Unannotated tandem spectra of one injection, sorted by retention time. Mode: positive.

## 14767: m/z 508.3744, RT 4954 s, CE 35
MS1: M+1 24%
large (above 50% of base peak):
181.137, 240.175
medium (10-50%):
184.131, 333.224, 370.953, 415.408, 447.245, 475.919, 477.437, 490.575
small (below 10%):
156.192, 235.102, 327.691, 405.794, 480.289, 491.376

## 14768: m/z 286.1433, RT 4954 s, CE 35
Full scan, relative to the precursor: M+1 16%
large (above 50% of base peak):
200.996, 202.048
small (below 10%):
135.057

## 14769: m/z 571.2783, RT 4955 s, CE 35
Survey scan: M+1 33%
large (above 50% of base peak):
286.229
medium (10-50%):
485.519, 552.494, 553.267
small (below 10%):
184.002, 201.065, 253.107, 319.190, 349.276, 385.274, 386.425, 415.316, 417.461, 428.219, 433.254, 459.131, 482.788, 486.238, 507.727, 512.488, 533.223, 539.457, 547.955, 561.429

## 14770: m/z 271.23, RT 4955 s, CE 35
large (above 50% of base peak):
235.183, 253.118
medium (10-50%):
217.193
small (below 10%):
110.860, 138.987, 157.009, 171.022, 183.059, 193.238, 197.105

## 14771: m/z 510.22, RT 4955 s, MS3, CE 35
large (above 50% of base peak):
313.301, 467.391
medium (10-50%):
295.302, 356.377
small (below 10%):
155.032, 163.069, 172.810, 174.834, 183.057, 189.255, 225.314, 229.206, 253.457, 271.283, 285.386, 384.973, 400.696, 412.752, 492.070

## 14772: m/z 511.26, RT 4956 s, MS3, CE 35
large (above 50% of base peak):
356.682, 357.542, 467.658, 468.467
medium (10-50%):
155.057, 171.904, 187.963, 192.381, 194.235, 199.523, 202.214, 216.266, 227.271, 230.333, 245.264, 247.901, 257.161, 272.168, 286.327, 295.352, 296.319, 313.715, 314.477, 347.339, 359.516, 385.439, 386.298, 388.537, 496.149
small (below 10%):
159.062, 159.936, 244.099, 257.958, 283.086, 412.721, 441.455

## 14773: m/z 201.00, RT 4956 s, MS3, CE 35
large (above 50% of base peak):
142.982, 171.000, 172.961
medium (10-50%):
159.005
small (below 10%):
115.052

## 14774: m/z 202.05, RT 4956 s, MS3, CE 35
large (above 50% of base peak):
171.993
medium (10-50%):
114.879, 143.891, 158.797, 159.993, 171.016, 174.084
small (below 10%):
128.063

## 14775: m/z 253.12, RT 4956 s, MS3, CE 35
large (above 50% of base peak):
235.053
medium (10-50%):
135.178, 149.199, 210.896, 217.245, 225.207
small (below 10%):
100.962, 109.104, 120.860, 123.023, 125.077, 136.968, 140.960, 151.050, 155.092, 157.103, 160.992, 169.160, 171.235, 182.097, 183.034, 193.246, 197.091

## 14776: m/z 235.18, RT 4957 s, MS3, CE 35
large (above 50% of base peak):
217.157
small (below 10%):
94.927, 135.031, 137.038, 146.952, 149.056, 159.244, 167.271

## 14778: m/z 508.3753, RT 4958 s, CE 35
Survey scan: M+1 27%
large (above 50% of base peak):
181.035, 240.036
medium (10-50%):
183.994, 490.409
small (below 10%):
222.203, 279.028, 341.332, 422.730, 449.296, 452.461, 459.472, 463.468, 465.735, 466.450, 474.417, 476.398, 477.859, 479.428, 498.798

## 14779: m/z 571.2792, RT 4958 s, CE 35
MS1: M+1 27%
large (above 50% of base peak):
286.286
medium (10-50%):
184.093, 272.014, 485.409, 499.366, 535.023, 552.401, 553.401, 554.221
small (below 10%):
201.073, 282.287, 284.053, 298.238, 378.695, 381.243, 383.421, 385.289, 386.231, 395.151, 399.086, 402.292, 407.221, 430.455, 441.033, 458.234, 481.349, 484.544, 486.230, 500.337, 517.724, 557.502

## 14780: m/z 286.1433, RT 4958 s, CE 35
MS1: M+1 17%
large (above 50% of base peak):
201.059, 202.093
small (below 10%):
134.969, 173.064, 268.955

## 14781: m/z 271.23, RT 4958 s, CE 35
large (above 50% of base peak):
235.189, 253.148
small (below 10%):
143.113, 154.945, 168.826, 179.092, 197.008, 216.785

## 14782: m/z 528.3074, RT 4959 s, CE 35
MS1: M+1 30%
large (above 50% of base peak):
512.270
medium (10-50%):
388.394, 389.460, 511.453
small (below 10%):
259.317, 387.768, 469.323, 471.396, 510.152

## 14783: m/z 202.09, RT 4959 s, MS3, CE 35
large (above 50% of base peak):
144.024, 171.947, 174.140
medium (10-50%):
159.776
small (below 10%):
116.059, 142.970, 158.933, 170.911, 184.908

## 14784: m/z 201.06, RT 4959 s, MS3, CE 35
large (above 50% of base peak):
170.943
medium (10-50%):
142.994, 158.978, 173.037
small (below 10%):
114.921

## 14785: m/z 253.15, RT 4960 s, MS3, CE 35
large (above 50% of base peak):
235.290
medium (10-50%):
169.065, 193.131, 211.036, 217.229
small (below 10%):
120.989, 124.686, 129.044, 151.028, 156.940, 171.072, 177.193, 184.928, 197.122

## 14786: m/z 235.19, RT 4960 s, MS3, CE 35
large (above 50% of base peak):
217.163
medium (10-50%):
135.138
small (below 10%):
84.998, 137.022, 147.198, 153.163, 161.202

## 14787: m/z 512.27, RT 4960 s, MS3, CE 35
large (above 50% of base peak):
388.538
medium (10-50%):
197.155, 223.505, 297.306, 314.587, 469.228, 494.301
small (below 10%):
220.098, 313.323, 468.353

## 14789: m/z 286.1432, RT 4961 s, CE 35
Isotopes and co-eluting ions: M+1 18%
large (above 50% of base peak):
200.974

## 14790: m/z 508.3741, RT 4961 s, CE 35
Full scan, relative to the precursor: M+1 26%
large (above 50% of base peak):
180.982, 184.013, 240.164
medium (10-50%):
450.472, 472.744, 476.474, 480.057, 490.491
small (below 10%):
217.172, 242.211, 328.361, 337.061, 364.345, 367.122, 377.313, 382.035, 384.299, 389.661, 418.483, 434.971, 438.206, 444.543, 449.381, 459.051, 466.443, 477.345, 489.517, 493.670

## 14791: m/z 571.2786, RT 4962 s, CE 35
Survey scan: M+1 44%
large (above 50% of base peak):
286.131
medium (10-50%):
276.149, 451.094, 485.244, 513.092, 535.319
small (below 10%):
184.183, 201.091, 256.150, 258.121, 300.212, 309.001, 312.360, 385.424, 386.477, 438.764, 442.206, 457.174, 526.250, 536.894, 552.570

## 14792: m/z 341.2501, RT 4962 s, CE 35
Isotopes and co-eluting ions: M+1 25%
large (above 50% of base peak):
323.254
small (below 10%):
305.207

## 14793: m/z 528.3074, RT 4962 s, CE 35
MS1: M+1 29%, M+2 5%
large (above 50% of base peak):
511.229, 512.365
medium (10-50%):
388.462, 389.437
small (below 10%):
201.149, 313.219, 329.115, 461.212, 468.416, 486.308, 487.235, 494.855

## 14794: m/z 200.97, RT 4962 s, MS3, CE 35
large (above 50% of base peak):
142.918, 171.041, 173.002
medium (10-50%):
115.029, 159.053

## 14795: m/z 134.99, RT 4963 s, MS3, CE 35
large (above 50% of base peak):
134.978

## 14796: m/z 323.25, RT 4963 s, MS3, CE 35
large (above 50% of base peak):
247.390, 305.251
medium (10-50%):
135.170, 149.165, 161.261, 167.057, 169.150, 171.102, 183.072, 185.086, 195.038, 197.118, 205.243, 209.080, 245.297, 263.154, 277.346, 287.197
small (below 10%):
104.764, 106.979, 119.228, 120.961, 122.776, 147.039, 156.938, 177.320, 187.210, 198.936, 213.249, 227.047, 229.268, 235.296, 281.133, 293.494, 303.305, 307.139

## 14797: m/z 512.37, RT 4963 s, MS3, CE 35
large (above 50% of base peak):
315.356, 469.254
medium (10-50%):
198.224, 211.027, 259.218, 295.399, 296.478, 313.380, 322.216, 340.542, 342.122, 343.053, 358.327, 375.200, 383.903, 413.567, 427.157, 438.308, 454.373, 467.453, 468.490, 484.339, 494.465
small (below 10%):
159.288, 189.169, 191.071, 200.019, 218.908, 271.381, 277.322, 339.079, 388.118, 433.244

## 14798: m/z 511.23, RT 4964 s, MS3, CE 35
large (above 50% of base peak):
272.194, 314.333, 468.393
medium (10-50%):
202.090, 243.076, 296.289, 313.559, 483.721, 493.454
small (below 10%):
295.264

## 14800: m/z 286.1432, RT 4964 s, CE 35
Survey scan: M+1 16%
large (above 50% of base peak):
200.999

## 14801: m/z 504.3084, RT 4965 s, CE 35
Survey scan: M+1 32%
large (above 50% of base peak):
363.306
small (below 10%):
486.217

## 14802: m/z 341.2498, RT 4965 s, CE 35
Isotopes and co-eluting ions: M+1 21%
large (above 50% of base peak):
323.272
small (below 10%):
247.175

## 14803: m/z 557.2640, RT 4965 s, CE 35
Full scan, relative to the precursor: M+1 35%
large (above 50% of base peak):
472.289
medium (10-50%):
486.303
small (below 10%):
201.097, 272.081, 286.253

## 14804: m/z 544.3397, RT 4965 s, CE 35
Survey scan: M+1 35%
large (above 50% of base peak):
184.099, 526.332
small (below 10%):
273.235, 534.735

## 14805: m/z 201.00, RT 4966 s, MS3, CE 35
large (above 50% of base peak):
142.931, 170.981
medium (10-50%):
114.969, 159.092, 172.993

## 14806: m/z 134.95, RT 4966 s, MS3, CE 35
large (above 50% of base peak):
79.056

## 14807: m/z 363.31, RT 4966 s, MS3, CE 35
large (above 50% of base peak):
145.106, 161.215, 163.154, 187.101, 189.062, 289.409
medium (10-50%):
104.964, 109.094, 121.064, 123.026, 130.997, 132.934, 135.133, 137.080, 147.121, 149.015, 152.974, 159.057, 177.113, 179.084, 201.249, 205.136, 213.012, 219.474, 247.419, 261.307, 271.358, 303.199, 305.451, 307.484, 317.415, 343.339, 345.489
small (below 10%):
173.147, 175.124, 191.276

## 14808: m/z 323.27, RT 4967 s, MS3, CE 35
large (above 50% of base peak):
305.235
medium (10-50%):
135.144, 162.994, 169.021, 177.229, 181.137, 183.113, 197.228, 245.411, 247.348, 253.246, 256.901, 287.403, 295.359
small (below 10%):
103.884, 120.697, 129.096, 139.068, 143.080, 149.103, 154.804, 157.108, 185.077, 187.272, 198.543, 205.402, 215.300, 217.237, 223.229, 236.851, 243.237, 277.247, 281.011, 281.619, 294.291, 305.860

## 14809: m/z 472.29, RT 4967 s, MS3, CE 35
large (above 50% of base peak):
444.309
medium (10-50%):
401.295
small (below 10%):
270.152, 345.311, 373.144

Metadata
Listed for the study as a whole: food metagenome, blank sample
MS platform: LTQ-FT (Thermo Fisher Scientific)
Sample: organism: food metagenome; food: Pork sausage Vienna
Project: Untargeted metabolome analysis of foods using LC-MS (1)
